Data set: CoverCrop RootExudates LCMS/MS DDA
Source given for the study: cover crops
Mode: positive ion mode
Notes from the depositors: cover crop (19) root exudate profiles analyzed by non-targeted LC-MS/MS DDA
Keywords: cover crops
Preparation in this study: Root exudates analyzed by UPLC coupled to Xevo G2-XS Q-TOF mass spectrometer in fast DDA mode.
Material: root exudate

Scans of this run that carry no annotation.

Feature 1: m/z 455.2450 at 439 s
strong (>30%): 438.281 437.295 415.210 414.197 409.090 399.279 374.147 373.215 373.162 373.146 364.240 356.253 356.223 336.329 297.226 272.110 257.145 256.951 255.140 212.169 209.138 207.068 163.066 129.092 112.113 107.081 87.976
medium (5-30%): 141.115

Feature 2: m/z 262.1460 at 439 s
strong (>30%): 262.149 247.117 246.118
medium (5-30%): 254.093 247.131 245.104 235.085 231.131 221.193 220.093 206.086 203.133 191.168 191.079 190.070 181.174 180.139 175.147 152.110 152.056 148.112 137.975 133.033 132.043 131.091 95.084 93.067 91.057

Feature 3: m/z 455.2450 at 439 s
strong (>30%): 415.176 374.131 373.144 311.193 229.179 228.136 141.083 137.106
medium (5-30%): 433.295 414.138 412.120 411.343 374.146 343.144 336.150 336.104 333.188 332.156 320.068 298.255 263.222 223.095 195.127 173.137 159.073 125.065 114.092 86.063

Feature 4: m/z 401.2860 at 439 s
strong (>30%): 319.239 237.160
medium (5-30%): 320.244 301.222 292.228 276.163 259.104 219.161 219.148 121.037 121.028
weak (<5%): 384.225 342.265 342.205

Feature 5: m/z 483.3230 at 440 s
strong (>30%): 483.326 443.215 443.198 403.145 175.140 117.091 59.045
medium (5-30%): 465.335 453.228 414.738 399.204 394.992 384.277 384.251 352.295 346.240 337.171 315.220 284.205 269.160 268.144 262.179 238.180 219.096 211.133 163.113 117.100 112.120

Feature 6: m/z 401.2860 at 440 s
strong (>30%): 319.239 121.027
medium (5-30%): 361.200 320.247 276.160 259.096 241.095 237.163 219.153 219.146
weak (<5%): 360.169 352.226 342.267 320.236 301.241 301.220 259.119 192.140 152.076 149.036 116.111

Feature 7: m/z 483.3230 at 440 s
strong (>30%): 483.329 443.220 443.202 117.090 59.053
medium (5-30%): 465.244 455.276 448.249 446.348 424.187 421.231 406.210 365.373 342.262 324.080 313.156 312.233 258.167 256.179 228.117 227.115 224.166 181.092 175.128 157.133 147.057 83.087 59.047

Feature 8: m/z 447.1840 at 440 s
strong (>30%): 391.147 333.168
medium (5-30%): 392.151 348.140 334.177 210.065 137.034

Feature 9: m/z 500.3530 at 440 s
strong (>30%): 152.106 117.092
medium (5-30%): 482.304 413.160 400.224 337.082 326.234 279.210 270.203 262.173 252.202 252.191 238.179 233.177 232.138 231.127 214.126 213.114 175.145 175.137 170.121 152.116 138.095 138.087 124.122 118.093 115.084 109.065

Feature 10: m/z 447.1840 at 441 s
strong (>30%): 391.147 333.169
medium (5-30%): 392.150 334.164 137.031
weak (<5%): 348.135 277.104 112.114

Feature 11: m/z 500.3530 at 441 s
strong (>30%): 152.107 117.099 117.091
medium (5-30%): 500.348 482.301 459.195 375.222 372.225 337.086 270.214 252.197 238.180 233.170 231.123 213.112 175.141 175.132 170.123 157.083 156.101 138.092 124.113 115.076 100.114 59.049
weak (<5%): 406.099 209.087 122.096

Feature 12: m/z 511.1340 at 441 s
strong (>30%): 265.107
medium (5-30%): 453.117 266.110 207.065
weak (<5%): 189.057 149.024

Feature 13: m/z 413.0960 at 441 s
strong (>30%): 297.039 189.055 149.023
medium (5-30%): 355.082 298.043 207.065
weak (<5%): 356.088 298.057 207.078 190.058 150.029

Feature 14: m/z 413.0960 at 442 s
strong (>30%): 297.039 189.056 149.023
medium (5-30%): 356.087 355.081 298.042 207.067
weak (<5%): 281.046 190.059 150.029

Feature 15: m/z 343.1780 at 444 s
strong (>30%): 326.285
medium (5-30%): 325.271 316.257 311.167 303.072 273.151 262.215 262.183 227.126 221.958 220.972 220.961 216.108 214.091 207.176 205.133 200.032 198.078 167.024 163.113 151.011 147.050 142.134 131.088 123.125 107.093 100.111 95.084

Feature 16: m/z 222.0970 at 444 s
strong (>30%): 207.104
medium (5-30%): 220.124 208.111 207.039 206.106 206.096 191.078 167.077 165.071
weak (<5%): 220.114 208.089 195.104 194.099 185.844 178.071 166.081 141.070 128.068 128.051 104.010

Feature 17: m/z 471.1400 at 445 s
strong (>30%): 355.081 297.039 207.065 189.054 149.023
medium (5-30%): 413.122 356.084 339.087 298.043 265.107 247.095 208.069 190.059
weak (<5%): 414.128 171.045 150.027

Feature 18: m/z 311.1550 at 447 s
strong (>30%): 209.117
medium (5-30%): 210.121 153.055
weak (<5%): 237.112 191.115 191.106 181.125 125.058 111.043

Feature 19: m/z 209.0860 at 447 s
strong (>30%): 194.137 194.130 181.127 125.065 125.057 111.045 107.087 107.048 93.072 68.999
medium (5-30%): 191.113 179.106 163.111 149.065 135.044 125.101 121.111 121.100 121.068 109.034 107.054 105.072 105.064 84.968 79.052 70.004 65.043 57.070

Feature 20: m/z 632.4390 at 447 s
strong (>30%): 219.159 205.144 161.115 147.101 117.092 103.077
medium (5-30%): 611.345 583.288 577.354 567.221 479.262 397.291 388.157 335.253 277.214 219.170 205.157 203.099 175.134 159.105 147.108 145.090 144.112 131.073 115.076 114.091 101.062 89.063

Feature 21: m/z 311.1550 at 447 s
strong (>30%): 209.117
medium (5-30%): 237.114 210.123 153.055
weak (<5%): 191.109 181.123 125.062 111.045

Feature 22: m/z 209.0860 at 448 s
strong (>30%): 194.131 179.108 97.068 91.060 84.961
medium (5-30%): 195.117 193.126 193.118 175.069 165.072 153.061 145.099 133.103 127.079 125.062 121.106 121.098 117.073 111.046 107.050 93.072 83.087 83.052 83.045 79.057 71.012 68.993 65.041

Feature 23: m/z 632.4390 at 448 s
strong (>30%): 277.199 205.150 161.114 147.101 117.092 103.076 103.072
medium (5-30%): 624.386 615.434 597.316 533.349 437.328 379.023 339.243 332.218 321.228 263.185 223.165 219.162 219.151 205.140 191.134 175.136 172.073 161.122 119.110 115.077 89.061

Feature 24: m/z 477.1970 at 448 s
strong (>30%): 392.155
medium (5-30%): 421.160 393.158 377.131
weak (<5%): 378.131

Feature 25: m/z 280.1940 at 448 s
strong (>30%): 95.086
medium (5-30%): 237.155 208.116 202.051 201.045 153.128 145.100 135.117 123.088 123.080 121.100 109.106 109.099 107.087 96.091 93.074 93.068 81.073
weak (<5%): 236.150 217.101 207.100 198.217 198.173 151.083 121.063 91.057 81.067 77.041

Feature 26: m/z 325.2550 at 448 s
strong (>30%): 208.170 180.174
medium (5-30%): 181.178 163.149 124.113 107.087 100.113
weak (<5%): 226.187 226.177 209.181 209.171 190.160 181.189 138.129 138.122 135.117 121.101 110.098 95.087 83.087

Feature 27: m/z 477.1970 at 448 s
strong (>30%): 392.155
medium (5-30%): 393.159 377.131
weak (<5%): 421.158 378.135

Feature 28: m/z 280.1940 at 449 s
strong (>30%): 95.086
medium (5-30%): 265.186 224.127 202.060 202.050 201.052 171.038 153.092 145.106 135.119 135.114 123.077 121.101 109.104 108.089 107.091 107.084 96.089 93.074 91.057 79.060 67.054
weak (<5%): 262.169 209.127 194.095 169.115 153.130 81.076

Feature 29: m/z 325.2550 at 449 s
strong (>30%): 208.170 180.174
medium (5-30%): 209.177 181.178 163.149 100.114 98.097 83.085
weak (<5%): 226.180 190.158 181.189 181.162 138.129 138.122 124.122 124.111 121.097 107.091 107.085 98.987 95.086 93.072 83.090

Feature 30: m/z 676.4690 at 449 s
strong (>30%): 676.474 205.142 161.116 147.102 103.076 101.061
medium (5-30%): 659.460 517.208 423.297 378.231 365.250 350.206 293.240 264.115 263.199 263.186 219.168 219.157 203.123 161.126 159.153 147.108 145.090 117.094 117.089 115.085 89.060 59.054
